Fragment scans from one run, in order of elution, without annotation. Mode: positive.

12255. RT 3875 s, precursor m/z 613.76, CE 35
strong (>30%): 425.362 432.688 445.204 457.389 473.116 496.816 556.116 577.938 578.972
medium (5-30%): 247.123 388.262 471.172 482.440 595.080 596.010

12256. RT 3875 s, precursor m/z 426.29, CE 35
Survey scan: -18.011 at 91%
strong (>30%): 281.106 326.983 377.271 382.030 383.440 385.318 407.943 409.321 417.041
medium (5-30%): 181.183 199.093 321.109 325.038 349.074 366.141 379.997 389.902 399.829

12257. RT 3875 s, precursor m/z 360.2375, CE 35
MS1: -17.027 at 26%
strong (>30%): 314.046 325.113 329.186 343.343
medium (5-30%): 165.044 197.148 229.083 235.248 237.272 248.944 251.150 264.965 269.986 271.233 272.114 289.258 294.061 311.013

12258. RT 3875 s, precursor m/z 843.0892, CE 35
strong (>30%): 694.778 728.308 735.319 768.613 797.248 807.373 831.140

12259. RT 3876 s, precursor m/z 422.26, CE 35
strong (>30%): 123.125 155.861 276.328 285.251 325.044 372.336 373.289 377.112
medium (5-30%): 223.064 227.227 279.050 369.361 381.049 387.057

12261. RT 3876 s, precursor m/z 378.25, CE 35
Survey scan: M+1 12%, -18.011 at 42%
strong (>30%): 165.060 361.151
medium (5-30%): 123.080 141.170 263.178

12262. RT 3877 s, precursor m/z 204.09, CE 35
strong (>30%): 113.949 126.026 137.903 143.932 167.999 186.060
medium (5-30%): 95.931 149.927 156.082 161.969
weak (<5%): 96.867 99.900 126.948 144.998

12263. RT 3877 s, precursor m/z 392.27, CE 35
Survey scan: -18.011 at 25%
strong (>30%): 131.143 139.092 149.023 161.067 167.050 210.956 238.251 255.191 261.744 279.749 342.955 346.234 350.340 356.133 357.085 374.055 375.335
medium (5-30%): 178.968

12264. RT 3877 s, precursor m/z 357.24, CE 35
strong (>30%): 339.246
medium (5-30%): 321.310
weak (<5%): 146.968 263.136 303.244 315.209

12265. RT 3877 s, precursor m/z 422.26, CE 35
strong (>30%): 387.118 391.414 404.355
medium (5-30%): 151.162 173.123 185.114 223.282 253.175 292.897 321.180 333.281 368.262 373.209 405.330

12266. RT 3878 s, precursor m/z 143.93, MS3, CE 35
strong (>30%): 125.920
weak (<5%): 118.695

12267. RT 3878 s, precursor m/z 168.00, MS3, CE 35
strong (>30%): 109.996 126.014 149.950
medium (5-30%): 79.765 108.883 126.986 138.046 140.112
weak (<5%): 70.147 99.035 108.178

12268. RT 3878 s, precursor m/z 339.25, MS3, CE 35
strong (>30%): 321.194
medium (5-30%): 119.094 133.293 161.377 188.789 201.165 207.193 211.340 259.294 274.976 303.127
weak (<5%): 185.137 196.977 245.400 246.344 255.284

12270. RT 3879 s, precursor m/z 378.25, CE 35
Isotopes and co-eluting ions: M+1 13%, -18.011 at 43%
strong (>30%): 287.746 342.693 343.304 360.180 360.993
medium (5-30%): 135.050 142.961 155.131 187.226 216.078 221.149 237.270 247.194 288.932 311.165 324.172 336.035 347.029

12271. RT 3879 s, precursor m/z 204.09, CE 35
strong (>30%): 113.969 143.913 167.958
medium (5-30%): 96.012 126.002 127.014 138.001 145.047 150.029 156.006 161.952 186.058
weak (<5%): 84.947 96.896 110.028

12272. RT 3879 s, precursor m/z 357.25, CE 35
strong (>30%): 339.245
medium (5-30%): 321.149

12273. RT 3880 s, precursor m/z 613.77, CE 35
strong (>30%): 380.212 449.402 485.442 520.290 529.127 536.528 551.326 569.030 597.294
medium (5-30%): 248.886 269.921 470.575 558.856 595.574

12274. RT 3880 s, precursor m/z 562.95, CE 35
strong (>30%): 251.147 359.261 447.924 465.370 472.554 477.180 481.276 512.809 526.956 544.324 545.998
medium (5-30%): 245.264 350.954 373.126 421.084 495.289 519.353

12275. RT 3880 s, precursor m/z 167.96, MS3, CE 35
strong (>30%): 125.985 149.997
medium (5-30%): 107.897 109.825 122.028 137.977

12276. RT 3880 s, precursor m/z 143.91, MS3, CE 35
strong (>30%): 126.052
medium (5-30%): 116.114 125.448

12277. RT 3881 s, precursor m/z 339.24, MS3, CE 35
strong (>30%): 321.225
medium (5-30%): 132.762 147.187 212.957 221.374 245.354 271.095 303.311
weak (<5%): 137.067 175.155 185.119 217.462 229.472 244.423 269.048 297.415

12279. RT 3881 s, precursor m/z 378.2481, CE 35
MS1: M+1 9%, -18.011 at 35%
strong (>30%): 179.128 288.297 342.180 342.954 357.277 360.290 361.252
medium (5-30%): 138.993 145.009 146.901 151.157 152.884 165.160 264.870 304.241 328.810 336.289 337.203

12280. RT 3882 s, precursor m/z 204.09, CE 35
strong (>30%): 113.872 125.993 138.018 144.012 168.015 185.982
medium (5-30%): 95.871 155.890
weak (<5%): 150.125 162.149 173.927

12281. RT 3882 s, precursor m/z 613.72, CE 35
strong (>30%): 353.363 420.937 484.268 500.552 554.480 595.239
medium (5-30%): 236.960 428.985 433.293 546.383

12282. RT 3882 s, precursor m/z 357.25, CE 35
strong (>30%): 339.272
medium (5-30%): 321.252
weak (<5%): 297.299 313.176

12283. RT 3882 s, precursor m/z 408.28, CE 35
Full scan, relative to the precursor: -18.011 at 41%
strong (>30%): 155.083 197.047 211.188 252.291 354.318 364.034 372.328 385.403 391.413
medium (5-30%): 114.918 292.188

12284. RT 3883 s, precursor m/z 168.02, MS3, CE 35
strong (>30%): 109.975 126.051 137.917 149.917
medium (5-30%): 79.964 108.878 121.953 127.005
weak (<5%): 70.017 124.067 140.177

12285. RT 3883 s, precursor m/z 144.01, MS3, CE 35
strong (>30%): 126.018

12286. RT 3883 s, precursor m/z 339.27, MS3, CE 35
strong (>30%): 321.332
medium (5-30%): 245.106 303.368
weak (<5%): 147.421 183.274 195.266 201.008 241.200 247.360 260.867 265.453 269.231 311.219

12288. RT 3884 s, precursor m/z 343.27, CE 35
strong (>30%): 325.337
medium (5-30%): 307.354
weak (<5%): 221.029 253.079 310.972

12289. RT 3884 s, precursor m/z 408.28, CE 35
strong (>30%): 171.158 271.345 301.385 306.521 357.629 391.569
medium (5-30%): 101.316 324.969

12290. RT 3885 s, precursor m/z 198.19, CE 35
strong (>30%): 96.871 110.942 121.056 125.113 180.026
medium (5-30%): 68.901 83.032 84.899 93.097 95.112 106.974 127.830 135.177 155.991 156.924
weak (<5%): 126.911

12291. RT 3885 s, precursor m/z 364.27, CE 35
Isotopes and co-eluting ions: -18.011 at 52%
strong (>30%): 203.126 305.303 344.231 346.118 347.304
medium (5-30%): 140.841 159.035 211.211 223.124 264.913 291.005 295.333 303.172 309.797 315.346 321.371 328.733 333.389

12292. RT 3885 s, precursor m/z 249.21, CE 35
strong (>30%): 172.928
medium (5-30%): 174.916 212.880 231.068
weak (<5%): 96.973 100.973 116.838 165.000 178.980 191.105 192.978 203.018 208.854

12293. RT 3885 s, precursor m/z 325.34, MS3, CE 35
strong (>30%): 307.309
medium (5-30%): 137.139 169.046 183.130 211.037 225.089 247.372 249.472 251.361 269.029 289.093 295.368
weak (<5%): 142.994 155.190 173.045 242.610 291.680 305.096

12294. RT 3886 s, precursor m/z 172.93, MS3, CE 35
strong (>30%): 78.656 81.887 116.944

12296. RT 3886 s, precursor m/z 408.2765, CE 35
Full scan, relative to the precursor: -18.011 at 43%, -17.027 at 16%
strong (>30%): 355.120 359.289 390.335 391.357
medium (5-30%): 161.095 201.201 243.145 265.244 285.263 299.333 309.155 321.102 323.200 367.019 372.282 373.181 379.175 380.872

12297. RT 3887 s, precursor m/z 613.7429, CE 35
strong (>30%): 276.836 351.329 391.278 400.430 521.159 532.449 564.287 565.190 567.057 578.293 594.060 596.567

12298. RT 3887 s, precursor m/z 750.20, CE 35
strong (>30%): 609.663
medium (5-30%): 352.299 446.173 595.898 642.197 675.256 716.402 732.407

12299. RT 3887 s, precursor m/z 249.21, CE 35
strong (>30%): 114.874 173.019
medium (5-30%): 174.944 188.984 202.946 212.928 220.936 231.070
weak (<5%): 104.959 116.955 151.101 193.010 207.177 208.101

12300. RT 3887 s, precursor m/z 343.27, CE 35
strong (>30%): 325.304
medium (5-30%): 307.324
weak (<5%): 269.075

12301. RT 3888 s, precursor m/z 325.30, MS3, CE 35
strong (>30%): 307.293
medium (5-30%): 94.916 129.021 168.905 170.937 184.878 199.100 225.185 243.256 247.228 279.248
weak (<5%): 140.903 159.120 177.462 189.274 197.287 210.801 247.840

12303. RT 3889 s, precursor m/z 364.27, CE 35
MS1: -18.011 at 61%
strong (>30%): 245.980 315.146 329.355 346.278 347.276
medium (5-30%): 108.966 121.079 138.072 141.114 152.012 201.103 269.220 297.332 305.286 307.077 318.275 332.006 333.163

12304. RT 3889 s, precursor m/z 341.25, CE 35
strong (>30%): 323.283
medium (5-30%): 201.064
weak (<5%): 164.827 241.035 253.062 263.300 283.308 295.147 299.974

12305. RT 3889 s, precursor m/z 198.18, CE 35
strong (>30%): 179.941
medium (5-30%): 68.951 72.028 80.883 83.958 85.014 85.879 92.932 95.124 110.962 111.878 120.158 138.128 154.899 162.074
weak (<5%): 99.963

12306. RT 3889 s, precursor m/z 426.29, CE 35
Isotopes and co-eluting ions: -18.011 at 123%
strong (>30%): 211.028 306.333 368.264 369.155 380.011 383.378 385.379 408.418 409.266
medium (5-30%): 187.116 203.255 256.014 264.856 296.359 296.969 364.167

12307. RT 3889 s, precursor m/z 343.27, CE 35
strong (>30%): 325.244
weak (<5%): 269.248 326.315

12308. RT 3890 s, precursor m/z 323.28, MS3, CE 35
strong (>30%): 213.368 227.074 305.266
medium (5-30%): 108.931 121.073 129.073 148.990 175.114 187.261 207.125 219.286 220.962 237.132 239.380 245.051 247.270 277.355 293.340

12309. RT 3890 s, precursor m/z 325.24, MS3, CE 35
strong (>30%): 135.419 151.086 247.231 297.081 303.402 307.441
medium (5-30%): 108.709 117.050 126.883 130.919 146.612 159.084 183.266 201.300 238.960 265.473 269.315 288.787

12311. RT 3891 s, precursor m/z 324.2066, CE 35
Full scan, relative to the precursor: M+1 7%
strong (>30%): 268.235
weak (<5%): 212.091 306.083

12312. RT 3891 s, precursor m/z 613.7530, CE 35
strong (>30%): 384.109 510.406 511.174 525.540 527.718 549.108 578.232 595.364
medium (5-30%): 263.102 356.087 567.196 572.108

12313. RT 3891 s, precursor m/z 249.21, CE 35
strong (>30%): 172.953
medium (5-30%): 100.909 115.047 174.837 188.978 231.163 232.133
weak (<5%): 182.926 205.008 213.050 237.034

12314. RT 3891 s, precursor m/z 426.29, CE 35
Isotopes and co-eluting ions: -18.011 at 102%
strong (>30%): 255.222 269.264 305.831 323.121 357.427 408.969
medium (5-30%): 324.398

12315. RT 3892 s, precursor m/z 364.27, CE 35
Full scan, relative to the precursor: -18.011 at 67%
strong (>30%): 305.166 346.100 347.258
medium (5-30%): 111.028 129.067 132.942 154.933 185.032 233.221 241.153 248.944 266.260 273.850 315.166 318.201 323.320 329.208 333.007

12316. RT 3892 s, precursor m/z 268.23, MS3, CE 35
strong (>30%): 212.098
medium (5-30%): 252.264

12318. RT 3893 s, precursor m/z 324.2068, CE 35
strong (>30%): 268.218
weak (<5%): 212.083

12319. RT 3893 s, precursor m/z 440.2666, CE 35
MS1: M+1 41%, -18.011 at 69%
strong (>30%): 129.894 145.168 186.854 297.038 350.354 387.112 402.397 432.091
medium (5-30%): 132.939 159.168 245.261 358.157 386.398 399.221 404.432 407.101 422.779 431.071

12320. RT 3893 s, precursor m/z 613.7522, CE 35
strong (>30%): 433.093 497.433
medium (5-30%): 295.146 301.311 538.928 541.067 581.976

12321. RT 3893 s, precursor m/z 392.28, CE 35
strong (>30%): 149.089 150.158 227.018 374.155 375.282
medium (5-30%): 142.019 145.161 263.990 272.129 292.085 293.331 335.245 343.334 356.244 357.122 360.954

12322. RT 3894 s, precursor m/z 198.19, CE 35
strong (>30%): 82.955 96.915 107.128 128.139 179.956
medium (5-30%): 81.091 85.968 92.977 94.952 100.085 108.947 110.889 113.975 120.960 123.014 138.954 156.804 162.899

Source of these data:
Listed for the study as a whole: food metagenome, blank sample
Mass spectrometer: LTQ-FT (Thermo Fisher Scientific)
Run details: food: Lactic acid bacteria beverages; organism: food metagenome
Dataset: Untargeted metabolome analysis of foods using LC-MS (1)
